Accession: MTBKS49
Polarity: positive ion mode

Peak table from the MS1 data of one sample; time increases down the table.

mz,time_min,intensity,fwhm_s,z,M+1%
380.839,2.82,3.9e1,10,-,-
351.067,2.85,1.4e2,3,-,-
346.065,2.85,1.2e2,3,-,-
193.015,2.85,9.5e1,2,-,-
303.159,2.85,5.3e1,5,-,-
178.034,2.86,7.5e1,3,-,-
160.971,2.86,4.5e1,6,-,-
127.038,2.86,3.9e1,3,-,-
125.964,2.88,6.2e1,65,-,-
382.838,2.88,5.1e1,19,-,-
543.116,2.90,6.7e1,2,-,-
297.078,2.90,4.8e1,5,-,-
285.986,2.91,9.3e1,3,-,-
289.990,2.91,9.2e1,4,-,-
157.976,2.91,8.8e1,4,-,-
244.975,2.91,6.6e1,4,-,-
439.011,2.91,4.2e1,3,-,-
434.009,2.91,4.0e1,3,-,-
437.018,2.92,1.1e2,3,-,-
157.974,2.92,1.0e2,4,-,-
248.967,2.92,8.1e1,2,-,-
284.990,2.92,7.0e1,4,-,-
159.969,2.92,4.9e1,4,-,-
297.083,2.93,3.9e1,8,-,-
383.834,2.93,3.6e1,6,-,-
182.960,2.95,7.1e1,21,-,-
382.836,2.95,4.3e1,22,-,-
384.831,2.99,3.6e1,9,-,-
485.113,3.00,1.2e2,4,-,-
116.962,3.00,3.8e1,4,-,-
380.836,3.00,3.8e1,13,-,-
493.971,3.04,8.3e1,6,-,-
495.964,3.04,4.5e1,5,-,-
342.101,3.04,8.6e1,4,1,26
475.976,3.04,8.3e1,4,-,-
392.142,3.04,7.5e1,4,-,-
111.018,3.04,4.9e1,14,-,-
400.012,3.04,3.7e1,4,-,-
180.048,3.05,1.0e2,5,-,-
395.013,3.05,9.3e1,4,1,29
